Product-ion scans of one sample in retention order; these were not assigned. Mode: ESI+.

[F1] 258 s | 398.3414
MZ = 97.0617, 105.0319, 105.0641, 123.0482, 171.1039, 205.1254, 223.1346, 227.1255, 231.1836, 273.1471, 297.1017, 299.0991, 392.1795, 398.3413
RA = 1, 1, 1, 1, 1, 1, 1, 1, 1, 1, 1, 1, 1, 100

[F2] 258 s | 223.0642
MZ = 105.0316, 109.1023, 126.0084, 144.0626, 173.0534, 190.9975, 194.9962, 202.0828, 202.1059, 204.0976, 209.0207, 217.0431, 221.2033, 223.0667
RA = 12, 17, 14, 22, 21, 24, 15, 23, 20, 14, 22, 19, 17, 100

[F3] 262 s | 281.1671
MZ = 95.0853, 105.0346, 149.0589, 150.9849, 177.0098, 207.0773, 211.0615, 221.1651, 229.1605, 239.0264, 253.1188, 263.0832, 279.1634, 281.1691
RA = 14, 9, 12, 11, 10, 12, 21, 11, 10, 12, 10, 11, 10, 100

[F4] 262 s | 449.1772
MZ = 133.0734, 203.1278, 215.0257, 227.1353, 233.0785, 242.1443, 245.1356, 259.1539, 333.0906, 411.2422, 429.2624, 447.2110, 447.2927, 449.1811
RA = 11, 10, 11, 12, 13, 11, 37, 15, 20, 12, 24, 15, 11, 100

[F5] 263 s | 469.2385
MZ = 167.0848, 207.1420, 211.0843, 245.1301, 261.1073, 302.3182, 353.2256, 389.2335, 466.2659, 467.1774, 467.2255, 467.2739, 467.3005, 469.2399
RA = 11, 11, 12, 20, 11, 12, 13, 12, 20, 14, 29, 13, 14, 100

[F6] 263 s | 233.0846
MZ = 105.0339, 123.0777, 164.0484, 164.9991, 179.0061, 181.0588, 183.0660, 200.0844, 201.0549, 202.9840, 204.0216, 215.0281, 223.1188, 229.0851
RA = 100, 34, 32, 31, 35, 35, 43, 41, 35, 34, 25, 44, 30, 30

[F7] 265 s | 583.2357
MZ = 134.9389, 155.0853, 267.1548, 337.1065, 357.1711, 403.1776, 404.1715, 413.2265, 463.1972, 512.8383, 523.2099, 524.2314, 581.2518, 583.2277
RA = 9, 10, 18, 15, 11, 15, 9, 12, 20, 9, 23, 15, 12, 100

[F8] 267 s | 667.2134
MZ = 337.1034, 338.1080, 353.0978, 353.2291, 354.1057
RA = 52, 11, 100, 4, 19

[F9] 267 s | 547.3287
MZ = 163.1129, 172.1099, 233.0791, 240.1223, 255.1487, 256.1518, 332.1780, 337.1030, 337.1938, 338.1069, 364.3109, 422.2448, 423.2469, 547.3312
RA = 13, 8, 19, 7, 59, 29, 8, 100, 8, 22, 8, 95, 44, 96

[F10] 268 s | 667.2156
MZ = 337.1041, 338.1077, 353.0999, 354.1019
RA = 43, 7, 100, 16

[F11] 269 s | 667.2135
MZ = 149.0600, 337.0444, 337.1031, 338.1071, 339.1106, 353.0992, 354.1029, 366.0420
RA = 3, 4, 44, 11, 3, 100, 21, 3

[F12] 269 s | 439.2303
MZ = 149.0604, 193.0793, 211.0977, 262.1259, 281.2171, 304.1259, 318.6652, 321.1631, 355.1208, 393.2454, 421.2039, 437.2247, 437.2555, 439.2285
RA = 13, 12, 19, 12, 12, 16, 14, 14, 13, 13, 12, 21, 20, 100

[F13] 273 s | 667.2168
MZ = 335.1750, 337.0395, 337.1039, 338.1059, 353.0980, 354.1067, 365.1350, 665.3219
RA = 5, 4, 100, 33, 82, 13, 4, 3

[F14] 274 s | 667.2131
MZ = 143.0838, 149.0591, 227.1303, 335.1805, 337.1039, 338.1023, 353.0975, 353.1978, 354.1008, 355.1026, 366.1281, 549.2291, 610.2509, 664.4043
RA = 7, 7, 9, 9, 100, 26, 100, 6, 14, 9, 7, 11, 6, 6

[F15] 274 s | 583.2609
MZ = 179.0072, 242.1131, 267.1579, 292.9028, 297.0893, 297.1261, 298.1327, 337.0999, 353.0991, 365.1268, 465.0946, 551.8486, 580.3528, 583.2522
RA = 6, 7, 16, 7, 9, 30, 8, 8, 10, 9, 8, 6, 10, 100

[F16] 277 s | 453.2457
MZ = 149.0538, 180.0939, 227.1290, 251.0734, 283.1522, 322.1564, 338.1724, 351.2148, 409.0954, 415.1495, 438.2292, 451.2252, 451.2607, 453.2469
RA = 7, 7, 7, 6, 9, 6, 6, 7, 6, 7, 6, 7, 8, 100

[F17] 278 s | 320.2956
MZ = 80.0503, 81.0687, 136.0486, 163.0790, 163.1174, 185.0571, 187.1441, 221.0533, 233.1458, 245.1060, 282.1309, 290.1238, 292.0788, 320.2937
RA = 10, 6, 6, 5, 7, 5, 5, 6, 7, 6, 6, 6, 6, 100

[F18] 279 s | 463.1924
MZ = 103.0372, 139.0759, 175.1496, 210.0012, 217.1988, 233.0813, 266.0783, 300.2458, 347.1124, 363.1768, 406.1656, 460.2388, 461.3195, 463.1927
RA = 5, 5, 5, 5, 5, 6, 6, 7, 5, 6, 5, 5, 7, 100

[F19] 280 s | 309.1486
MZ = 129.0737, 133.0657, 137.0603, 161.0597, 163.0753, 235.0712, 253.0835, 255.1033, 261.1887, 267.1046, 291.1967, 307.1427, 307.1810, 309.1460
RA = 7, 11, 10, 10, 6, 8, 7, 14, 6, 7, 15, 7, 17, 100

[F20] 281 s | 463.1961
MZ = 83.0854, 105.0491, 119.0847, 125.0956, 135.1150, 257.1025, 299.1320, 312.2768, 359.1232, 419.0788, 425.2565, 443.2810, 461.2504, 463.1945
RA = 8, 8, 8, 9, 10, 8, 9, 8, 8, 8, 8, 8, 21, 100

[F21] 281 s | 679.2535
MZ = 337.1033, 338.1021, 339.1026, 365.0704, 365.1345, 366.1405, 383.1793
RA = 50, 6, 4, 5, 100, 28, 4

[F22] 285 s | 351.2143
MZ = 85.0632, 226.1248, 233.0401, 249.0737, 272.1452, 282.2007, 291.1970, 305.1760, 307.0393, 320.1409, 328.0289, 349.1725, 349.2183, 351.2119
RA = 8, 15, 10, 8, 9, 8, 8, 11, 8, 10, 8, 13, 8, 100

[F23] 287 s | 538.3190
MZ = 215.0083, 225.1076, 229.1481, 314.1811, 342.1241, 397.6709, 400.1866, 519.2888, 535.2669, 535.3204, 535.3840, 536.2932, 536.3297, 538.3147
RA = 9, 18, 10, 10, 9, 14, 13, 9, 10, 23, 12, 16, 15, 100

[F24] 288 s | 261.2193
MZ = 95.0853, 111.0811, 116.0656, 163.1091, 171.0312, 177.1299, 210.0244, 213.9788, 225.1312, 230.1024, 237.1480, 261.2184
RA = 28, 20, 15, 19, 14, 16, 15, 22, 13, 20, 41, 100

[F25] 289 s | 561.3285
MZ = 171.0941, 213.1110, 227.1295, 245.1360, 261.1102, 337.1035, 355.2007, 369.2273, 373.2242, 387.2440, 401.2199, 525.3024, 543.3139, 544.3144
RA = 20, 21, 50, 43, 19, 25, 22, 23, 69, 40, 35, 34, 100, 35

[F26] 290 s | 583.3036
MZ = 107.0843, 153.0925, 267.1583, 337.1005, 337.2328, 338.1083, 365.1397, 396.2021, 424.2266, 464.2613, 465.9453, 580.3215, 581.2595, 581.3308
RA = 17, 21, 35, 90, 19, 24, 29, 23, 24, 26, 18, 25, 28, 100

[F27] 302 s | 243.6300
MZ = 88.0125, 109.0658, 139.0780, 179.1825, 189.1083, 197.1912, 202.9402, 208.1922, 209.1549, 215.1253, 231.1823, 232.1210, 233.0626, 241.1267
RA = 67, 56, 58, 73, 42, 40, 54, 100, 54, 88, 54, 94, 52, 73

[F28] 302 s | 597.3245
MZ = 115.0792, 171.1175, 213.1373, 279.2462, 296.1176, 296.1522, 335.2706, 337.1018, 339.1294, 351.1957, 441.2672, 446.1752, 594.3294, 595.3496
RA = 19, 18, 10, 12, 11, 10, 11, 11, 10, 14, 10, 10, 19, 100

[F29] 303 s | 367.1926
MZ = 152.9938, 162.9804, 180.9892, 198.9933, 211.0933, 233.1082, 255.0634, 285.0555, 285.1227, 315.2246, 365.0114, 365.0521, 365.1346
RA = 4, 8, 14, 3, 4, 4, 10, 5, 3, 4, 3, 4, 100

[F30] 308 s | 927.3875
MZ = 119.0874, 167.0879, 229.9226, 566.9600, 627.2911, 687.3259, 790.9600, 808.3431, 867.3731, 868.3719, 869.3632, 922.9982, 924.0140, 927.3885
RA = 9, 9, 7, 7, 12, 8, 7, 7, 22, 11, 9, 49, 26, 100

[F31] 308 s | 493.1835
MZ = 97.1008, 160.9908, 185.1040, 203.1310, 282.1461, 311.2545, 314.0923, 337.0598, 381.1436, 449.1483, 469.2740, 474.2787, 491.2964, 493.1811
RA = 9, 9, 10, 10, 10, 10, 9, 10, 10, 13, 12, 9, 26, 100

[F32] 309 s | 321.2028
MZ = 89.0248, 123.0827, 133.1009, 151.0749, 161.0972, 216.0887, 221.0914, 227.1096, 250.0896, 259.1693, 279.1706, 301.1275, 319.1934, 321.2059
RA = 13, 5, 6, 5, 5, 5, 4, 4, 5, 4, 5, 4, 6, 100

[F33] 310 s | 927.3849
MZ = 123.0794, 167.0878, 177.0963, 365.2126, 382.6754, 678.9815, 790.9894, 807.3661, 808.3251, 867.3554, 923.0118, 923.9304, 924.0108, 927.3820
RA = 9, 9, 12, 12, 11, 17, 22, 20, 9, 28, 87, 13, 27, 100

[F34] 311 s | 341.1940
MZ = 105.0341, 113.1288, 151.1066, 163.0757, 169.0703, 171.1074, 186.0950, 199.0656, 259.1560, 323.2690, 339.1062, 339.1743, 339.2590, 341.1913
RA = 12, 7, 5, 100, 6, 5, 5, 6, 5, 5, 21, 10, 5, 70

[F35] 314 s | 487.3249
MZ = 111.1224, 122.9675, 173.1322, 218.1316, 221.1503, 237.1579, 348.1510, 431.1964, 446.2831, 455.3195, 476.2721, 485.2297, 485.2828, 487.3271
RA = 18, 11, 11, 9, 11, 10, 12, 10, 16, 11, 9, 12, 12, 100

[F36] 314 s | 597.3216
MZ = 138.1366, 141.1349, 155.0081, 167.0708, 248.1051, 290.2143, 327.1387, 333.1457, 381.2057, 558.7073, 593.8748, 594.3365, 595.3073, 597.3199
RA = 11, 16, 10, 10, 10, 12, 11, 10, 15, 11, 10, 11, 60, 100

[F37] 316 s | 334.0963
MZ = 105.0330, 149.0594, 150.0630, 197.0108, 215.0239, 334.0963
RA = 15, 100, 13, 4, 5, 30

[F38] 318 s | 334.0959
MZ = 105.0333, 149.0594, 150.0625, 197.0117, 215.0222, 334.0965
RA = 13, 100, 13, 4, 5, 29

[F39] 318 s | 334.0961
MZ = 105.0335, 149.0594, 150.0632, 197.0127, 215.0229, 334.0965
RA = 15, 100, 13, 4, 5, 35

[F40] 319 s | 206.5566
MZ = 99.0854, 105.0327, 106.0348, 124.0839, 160.9913, 165.1151, 179.0033, 180.0008, 182.9962, 183.9996, 189.0988, 195.0486, 197.0100, 204.0469
RA = 7, 100, 15, 4, 9, 11, 6, 8, 4, 4, 4, 13, 18, 5

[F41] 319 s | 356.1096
MZ = 105.0330, 149.0603, 160.9925, 163.0760, 178.9999, 197.0123, 217.0583, 221.1479, 275.0800, 311.0810, 319.2244, 337.2445, 338.2753, 356.1106
RA = 22, 100, 9, 8, 8, 22, 11, 10, 8, 18, 9, 10, 8, 32

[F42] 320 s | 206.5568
MZ = 105.0332, 109.1020, 124.0883, 148.0858, 159.1144, 165.1132, 166.0996, 179.0006, 195.0501, 196.1251, 197.0106, 198.0138, 204.0524, 204.1376
RA = 100, 7, 9, 9, 8, 24, 30, 21, 26, 7, 18, 7, 20, 7

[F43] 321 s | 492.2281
MZ = 105.0336, 149.0583, 150.0636, 160.9910, 179.0021, 197.0112, 215.0209, 285.0623, 334.0958, 335.0965, 335.1670, 335.6700, 371.0782, 475.1060
RA = 12, 20, 3, 4, 7, 6, 6, 4, 100, 10, 15, 7, 5, 10

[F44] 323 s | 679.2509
MZ = 337.1038, 338.1084, 365.1359, 366.1364, 367.1444, 677.4416
RA = 49, 9, 100, 17, 4, 4

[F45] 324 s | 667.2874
MZ = 223.0335, 335.2181, 337.1047, 337.2230, 338.1079, 339.2534, 351.1409, 351.2096, 353.0805, 355.2183, 373.2298, 665.3563, 665.4164
RA = 3, 4, 100, 3, 26, 5, 5, 3, 15, 10, 18, 3, 3

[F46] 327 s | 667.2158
MZ = 233.0758, 337.1043, 337.2366, 338.1082, 339.1152, 339.2495, 353.0966, 355.2138, 373.2273
RA = 6, 100, 10, 18, 4, 8, 7, 3, 7

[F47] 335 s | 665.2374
MZ = 336.1299, 337.1028, 338.1076, 351.1211, 352.1252, 353.1224, 663.3409, 663.4190
RA = 3, 75, 14, 100, 24, 3, 4, 3

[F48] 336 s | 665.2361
MZ = 337.1041, 338.1058, 351.1207, 352.1238, 353.1263
RA = 82, 12, 100, 22, 4

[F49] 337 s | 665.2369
MZ = 337.1053, 338.1069, 339.1087, 351.1198, 352.1269, 663.4322
RA = 79, 13, 3, 100, 20, 4

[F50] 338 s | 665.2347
MZ = 176.1050, 337.1038, 338.1062, 339.0964, 351.1203, 352.1248, 353.1323, 367.1763, 662.4390, 663.3510, 663.4235
RA = 3, 100, 14, 4, 89, 20, 5, 3, 4, 8, 12

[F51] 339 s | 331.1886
MZ = 105.0333, 119.0488, 149.0593, 150.0625, 163.0739, 164.0768, 315.1221, 331.1870
RA = 5, 3, 100, 11, 6, 3, 6, 69

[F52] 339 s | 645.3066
MZ = 144.0778, 149.0616, 163.1172, 228.9648, 298.3227, 315.1239, 331.1869, 332.1932, 333.1679, 333.1984, 335.2260, 337.1041, 338.1062, 365.1424
RA = 5, 16, 6, 5, 6, 14, 100, 19, 6, 21, 11, 89, 26, 13

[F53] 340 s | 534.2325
MZ = 113.0597, 149.0587, 150.0652, 193.0835, 307.1204, 308.1141, 351.1405
RA = 3, 100, 3, 18, 26, 4, 8

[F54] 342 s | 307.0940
MZ = 151.0917, 151.1104, 163.0740, 165.0894, 179.1073, 193.1232, 212.2525, 261.7641, 263.1940, 283.1070, 291.1935, 305.1581, 305.3036, 307.0911
RA = 21, 12, 58, 63, 23, 33, 12, 11, 9, 10, 50, 13, 22, 100

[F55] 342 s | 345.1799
MZ = 81.0349, 105.0331, 109.1022, 159.1177, 163.0017, 163.0754, 163.1463, 164.0809, 165.0895, 233.0579, 289.1161, 298.3037, 311.2011, 345.1771
RA = 7, 10, 4, 5, 4, 92, 6, 14, 5, 5, 8, 6, 4, 100

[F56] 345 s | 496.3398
MZ = 99.1165, 104.1045, 125.0625, 184.0728, 187.1138, 198.9780, 209.1167, 437.2123, 476.3231, 478.3127, 493.3091, 494.3449, 494.5675, 496.3428
RA = 8, 31, 8, 67, 8, 12, 7, 9, 9, 8, 10, 12, 14, 100

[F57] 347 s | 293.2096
MZ = 83.0852, 137.0905, 140.0544, 145.1836, 151.0733, 177.1237, 178.0559, 191.0858, 194.1663, 240.1564, 278.7369, 281.0487, 288.9373, 293.2075
RA = 11, 7, 8, 7, 8, 6, 8, 8, 8, 9, 9, 8, 7, 100

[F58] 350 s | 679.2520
MZ = 337.1038, 338.1083, 365.1362, 366.1404
RA = 100, 17, 61, 13

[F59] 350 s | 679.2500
MZ = 337.1044, 338.1076, 339.1104, 365.1351, 366.1392
RA = 100, 19, 5, 65, 15

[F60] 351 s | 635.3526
MZ = 154.0873, 313.2743, 321.2324, 331.2187, 335.2185, 337.1018, 365.1323, 366.1377, 367.1431, 411.7214, 455.3589, 632.3786, 632.8846, 633.3986
RA = 10, 11, 10, 8, 8, 21, 100, 26, 9, 8, 11, 22, 12, 15

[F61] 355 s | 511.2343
MZ = 99.0788, 149.0617, 213.1061, 242.2808, 281.0870, 378.1882, 379.1858, 393.2090, 437.1997, 452.2088, 508.3365, 509.2661, 509.3231, 511.2342
RA = 6, 6, 6, 9, 6, 7, 5, 14, 9, 9, 5, 5, 6, 100

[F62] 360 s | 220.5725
MZ = 105.0337, 106.0368, 147.0782, 150.9839, 163.0743, 168.0815, 168.9951, 179.0039, 180.0016, 197.0122, 200.0749, 209.0673, 215.0213, 218.0707
RA = 100, 10, 10, 17, 21, 8, 7, 10, 14, 45, 13, 48, 63, 20

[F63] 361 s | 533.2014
MZ = 105.0332, 163.0752, 215.0215, 301.1086, 362.1281, 363.1303, 364.1233, 399.1098, 503.1380, 504.1407, 521.1473
RA = 14, 15, 4, 4, 100, 13, 3, 9, 16, 4, 6

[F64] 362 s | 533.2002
MZ = 105.0337, 163.0754, 197.0113, 215.0222, 301.1049, 362.1279, 363.1327, 399.1126, 503.1378, 504.1408, 521.1487
RA = 11, 24, 4, 4, 5, 100, 11, 8, 15, 4, 8

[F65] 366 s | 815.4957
MZ = 89.0589, 133.0840, 177.1109, 221.1397, 265.1613, 291.2290, 365.1348, 471.1408, 772.9319, 811.5380, 812.4868, 813.0110, 813.5123, 815.4910
RA = 5, 5, 4, 4, 4, 5, 6, 3, 2, 3, 4, 40, 40, 100

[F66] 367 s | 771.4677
MZ = 89.0595, 133.0856, 177.1118, 221.1393, 243.1519, 247.2037, 265.1666, 291.2325, 760.4696, 760.9745, 768.0165, 768.9847, 769.4869, 771.4628
RA = 8, 12, 7, 4, 3, 6, 3, 5, 5, 3, 3, 51, 50, 100

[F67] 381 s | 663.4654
MZ = 184.0740, 265.1721, 303.2669, 323.2539, 345.2467, 365.1355, 365.2340, 366.1395, 367.1362, 493.1266, 661.3974, 661.4522, 661.9033, 663.4655
RA = 10, 1, 1, 2, 1, 24, 2, 8, 2, 1, 6, 17, 2, 100

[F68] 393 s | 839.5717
MZ = 89.0617, 133.0837, 177.1118, 835.6229, 836.6219, 837.6245, 839.5712
RA = 1, 1, 1, 4, 2, 1, 100

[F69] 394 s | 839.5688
MZ = 89.0590, 133.0851, 835.6209, 836.6275, 837.6312, 839.5705
RA = 1, 1, 3, 3, 1, 100

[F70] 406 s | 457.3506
MZ = 173.0931, 175.1057, 207.1739, 215.1425, 229.1618, 231.1752, 233.1517, 399.3073, 437.3440, 438.3524, 441.3256, 455.2982, 455.3509, 457.3473
RA = 3, 2, 9, 5, 7, 2, 6, 2, 7, 3, 3, 2, 30, 100

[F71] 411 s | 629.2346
MZ = 89.0605, 133.0856, 261.1078, 312.2600, 337.1059, 338.1082, 400.3784, 409.1292, 410.1318, 428.3633, 445.3715, 507.2042, 626.4647, 629.2343
RA = 11, 7, 13, 6, 22, 18, 5, 11, 5, 10, 7, 12, 5, 100

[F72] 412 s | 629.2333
MZ = 89.0574, 189.0130, 261.1090, 262.1106, 337.1014, 338.1055, 409.1277, 437.2491, 507.1906, 507.2172, 531.3031, 611.4736, 627.4243, 629.2359
RA = 5, 3, 9, 4, 10, 8, 6, 3, 3, 4, 4, 8, 5, 100

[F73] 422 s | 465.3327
MZ = 85.1037, 108.0909, 131.0934, 133.0884, 237.1587, 275.2818, 416.3524, 417.3588, 447.3432, 449.3846, 463.2078, 463.3021, 463.3472, 465.3351
RA = 8, 6, 5, 5, 7, 5, 5, 8, 5, 6, 6, 7, 11, 100

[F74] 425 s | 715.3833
MZ = 337.0444, 337.1040, 338.1098, 401.2655, 402.2657, 615.4230, 616.4203
RA = 3, 100, 25, 5, 3, 25, 7

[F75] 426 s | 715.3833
MZ = 117.0969, 127.1231, 135.0794, 160.9846, 210.0106, 282.9955, 337.1051, 338.1096, 401.2651, 531.3260, 615.4271, 616.4280, 698.2224, 713.4484
RA = 4, 4, 5, 4, 4, 4, 100, 10, 8, 4, 20, 7, 4, 6

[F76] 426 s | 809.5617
MZ = 184.0703, 227.1369, 335.1837, 337.1071, 338.1115, 365.1370, 439.2130, 483.3483, 491.3339, 495.3326, 805.6007, 806.5243, 807.4661, 809.5586
RA = 3, 2, 2, 5, 3, 6, 2, 6, 3, 4, 5, 3, 3, 100

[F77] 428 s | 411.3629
MZ = 83.0845, 85.1013, 135.1151, 163.1135, 171.1192, 183.1193, 211.1457, 215.1775, 229.1555, 343.8849, 375.3277, 381.3576, 393.3574, 411.3651
RA = 10, 13, 14, 22, 12, 11, 9, 14, 21, 10, 15, 9, 17, 100

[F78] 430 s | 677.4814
MZ = 337.1064, 338.1054, 365.1371, 366.1395, 367.1466, 675.4218, 677.4828
RA = 23, 4, 55, 6, 2, 2, 100

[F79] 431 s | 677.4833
MZ = 89.0588, 149.0586, 164.9343, 333.1703, 337.1039, 338.1086, 365.1353, 366.1398, 555.2113, 557.5128, 675.4194, 675.4548, 675.5141, 677.4819
RA = 3, 4, 3, 3, 39, 8, 68, 14, 3, 3, 3, 3, 3, 100

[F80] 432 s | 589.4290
MZ = 89.0590, 411.2852, 411.3615, 412.3675, 413.3623, 429.3730, 430.3823, 587.4166, 589.4297
RA = 1, 1, 42, 11, 2, 3, 1, 1, 100

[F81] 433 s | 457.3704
MZ = 121.1011, 133.1028, 175.1453, 187.1484, 193.1527, 215.1450, 283.2021, 403.3334, 421.3449, 422.3480, 437.3404, 439.3556, 440.3625, 455.3528
RA = 18, 19, 8, 8, 11, 13, 10, 12, 82, 20, 11, 85, 23, 100

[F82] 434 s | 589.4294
MZ = 131.0864, 135.1143, 159.1188, 393.3518, 394.3543, 399.2531, 411.2912, 411.3621, 412.3649, 413.3766, 429.3729, 586.4734, 587.3801, 589.4291
RA = 2, 2, 2, 2, 3, 2, 2, 41, 11, 2, 3, 2, 2, 100

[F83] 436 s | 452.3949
MZ = 89.0583, 111.1218, 121.0979, 125.0570, 133.0799, 173.1288, 239.1463, 366.2820, 389.3391, 417.3405, 435.3631, 436.3571, 437.3502, 438.3740
RA = 24, 11, 9, 7, 11, 8, 8, 7, 14, 29, 100, 15, 10, 10

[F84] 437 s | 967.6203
MZ = 87.0428, 269.9950, 283.2235, 389.1576, 391.2140, 487.3452, 495.3712, 501.3545, 615.4193, 921.6051, 963.6513, 964.6780, 965.6354, 967.6225
RA = 15, 6, 5, 5, 6, 4, 5, 8, 8, 13, 11, 10, 12, 100

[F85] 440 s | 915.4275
MZ = 179.0692, 259.0326, 315.0948, 499.2452, 527.2414, 601.3118, 602.3165, 603.3185
RA = 3, 4, 10, 5, 4, 100, 33, 8

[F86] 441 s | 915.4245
MZ = 179.0688, 259.0336, 315.0954, 499.2395, 527.2455, 545.2556, 601.3111, 602.3137, 603.3191, 789.9902
RA = 4, 5, 6, 4, 3, 4, 100, 32, 8, 4

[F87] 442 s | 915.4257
MZ = 179.0679, 315.0976, 471.1733, 527.2415, 601.3115, 602.3130, 603.3221
RA = 4, 13, 4, 3, 100, 37, 6

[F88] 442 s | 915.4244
MZ = 315.1016, 471.1729, 499.2419, 527.2341, 545.2500, 601.3113, 602.3142, 603.3162, 789.9876
RA = 7, 3, 5, 5, 6, 100, 30, 5, 5

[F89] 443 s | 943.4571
MZ = 203.1261, 217.1345, 259.0381, 315.0977, 481.2762, 481.3712, 482.2984, 485.3683, 499.2585, 600.1340, 601.3112, 602.3121, 603.3176
RA = 3, 3, 4, 12, 6, 3, 3, 8, 5, 3, 100, 19, 5

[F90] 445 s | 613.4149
MZ = 103.1355, 215.1455, 302.7077, 337.1078, 349.1786, 476.5309, 601.9283, 609.9418, 610.3524, 610.4114, 610.4413, 611.4023, 611.4550, 613.4201
RA = 6, 7, 8, 6, 4, 6, 5, 6, 9, 6, 5, 5, 10, 100

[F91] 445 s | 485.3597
MZ = 233.0665, 237.8260, 299.2594, 365.1333, 429.3006, 443.3131, 466.4147, 467.2979, 467.3564, 482.2660, 482.3506, 483.3472, 483.7756, 485.3580
RA = 8, 6, 8, 8, 6, 7, 7, 8, 6, 7, 8, 12, 8, 100

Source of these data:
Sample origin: Homo sapiens
Mass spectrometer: maXis
Material: feces
Data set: Danone fermentation study
